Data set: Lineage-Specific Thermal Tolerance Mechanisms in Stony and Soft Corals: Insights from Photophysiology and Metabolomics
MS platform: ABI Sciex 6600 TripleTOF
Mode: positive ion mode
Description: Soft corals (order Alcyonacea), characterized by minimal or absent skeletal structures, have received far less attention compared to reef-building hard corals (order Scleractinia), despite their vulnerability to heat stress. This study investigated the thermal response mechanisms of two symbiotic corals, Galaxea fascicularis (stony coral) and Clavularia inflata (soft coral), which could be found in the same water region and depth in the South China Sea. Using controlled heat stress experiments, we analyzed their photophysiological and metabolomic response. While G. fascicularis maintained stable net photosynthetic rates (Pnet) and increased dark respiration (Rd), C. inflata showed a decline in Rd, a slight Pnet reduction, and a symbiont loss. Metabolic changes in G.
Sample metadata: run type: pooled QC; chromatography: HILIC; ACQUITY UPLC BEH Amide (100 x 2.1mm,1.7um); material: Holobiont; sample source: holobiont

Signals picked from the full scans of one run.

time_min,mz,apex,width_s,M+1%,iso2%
2.66,185.133,1.4e6,5,-,-
2.66,187.148,1.3e6,3,-,-
2.66,967.538,1.2e6,3,-,-
2.66,529.215,1.1e6,13,-,-
2.67,722.593,1.4e7,7,52,-
2.67,101.107,1.0e7,4,-,-
2.67,734.593,8.4e6,7,53,-
2.67,724.608,7.4e6,8,52,-
2.67,718.561,6.6e6,14,-,-
2.67,580.436,5.1e6,3,-,-
2.67,962.584,4.8e6,4,65,-
2.67,736.608,4.1e6,9,45,-
2.67,159.117,2.3e6,7,-,-
2.67,91.054,2.3e6,6,-,-
2.67,351.253,2.2e6,7,-,-
2.67,702.470,1.9e6,3,-,-
2.67,349.237,1.2e6,5,-,-
2.68,953.524,1.5e7,5,64,-
2.68,335.258,1.5e7,6,25,-
2.68,369.129,1.1e7,6,18,-
2.68,325.139,7.5e6,5,18,-
2.68,259.206,6.8e6,5,23,-
2.68,680.547,6.5e6,9,44,-
2.68,337.274,6.3e6,7,32,-
2.68,241.195,5.3e6,6,-,-
2.68,539.289,4.9e6,3,-,-
2.68,964.600,4.8e6,5,47,-
2.68,297.144,3.7e6,5,-,-
2.68,309.243,3.6e6,7,-,-
2.68,356.134,3.5e6,3,-,-
2.68,589.425,2.7e6,4,-,-
2.68,464.337,2.7e6,9,-,-
2.68,404.167,2.4e6,18,-,-
2.68,323.087,2.3e6,5,-,-
2.68,277.227,2.2e6,3,-,-
2.68,742.563,1.8e6,4,-,-
2.68,293.113,1.8e6,7,-,-
2.68,175.148,1.8e6,9,-,-
2.68,494.177,1.8e6,15,-,-
2.68,704.546,1.7e6,7,-,-
2.68,265.119,1.6e6,9,-,-
2.68,969.498,1.3e6,4,-,-
2.68,169.101,1.3e6,6,-,-
2.68,251.066,1.3e6,3,-,-
2.68,261.221,1.2e6,4,-,-
2.69,668.547,1.2e7,14,43,-
2.69,710.593,1.2e7,9,40,-
2.69,313.274,1.1e7,5,25,-
2.69,613.482,7.8e6,5,47,-
2.69,579.280,6.6e6,4,-,-
2.69,591.441,5.7e6,5,39,-
2.69,726.624,4.9e6,6,44,-
2.69,279.098,4.7e6,4,-,-
2.69,706.562,4.4e6,7,50,-
2.69,574.326,3.8e6,3,-,-
2.69,318.300,3.7e6,6,-,-
2.69,615.498,3.2e6,5,-,-
2.69,418.182,3.1e6,7,-,-
2.69,971.512,3.0e6,3,-,-
2.69,690.369,2.5e6,10,-,-
2.69,684.541,2.4e6,3,-,-
2.69,593.457,2.2e6,5,-,-
2.69,595.247,2.0e6,3,-,-
2.69,688.354,2.0e6,9,-,-
2.69,547.214,1.8e6,6,-,-
2.69,693.550,1.7e6,13,-,-
2.69,716.547,1.6e6,11,-,-
2.69,307.227,1.6e6,4,-,-
2.69,973.524,1.5e6,3,-,-
2.69,644.230,1.3e6,13,-,-
2.69,339.290,1.1e6,6,-,-
2.70,679.282,1.4e7,20,36,9
2.70,609.199,1.4e7,4,52,23
2.70,397.161,1.3e7,5,-,-
2.70,666.531,8.0e6,5,46,-
2.70,554.235,7.6e6,18,-,-
2.70,518.421,6.5e6,3,36,-
2.70,549.219,6.5e6,5,29,-
2.70,508.193,6.3e6,5,27,-
2.70,379.209,4.9e6,3,-,-
2.70,522.209,4.2e6,3,-,-
2.70,337.103,4.1e6,18,-,-
2.70,712.607,4.1e6,8,49,-
2.70,351.119,3.8e6,5,-,-
2.70,549.178,3.6e6,5,41,-
2.70,640.235,2.5e6,4,-,-
2.70,608.190,2.5e6,15,-,-
2.70,535.204,2.5e6,6,-,-
2.70,686.277,2.4e6,5,-,-
2.70,432.198,2.3e6,5,-,-
2.70,654.251,2.0e6,26,-,-
2.70,811.325,2.0e6,11,-,-
2.70,930.613,2.0e6,3,59,-
2.70,926.583,2.0e6,6,-,-
2.70,365.134,1.9e6,4,-,-
2.70,804.330,1.9e6,24,-,-
2.70,543.231,1.9e6,7,-,-
2.70,464.166,1.8e6,7,-,-
2.70,428.244,1.7e6,5,-,-
2.70,635.257,1.6e6,5,-,-
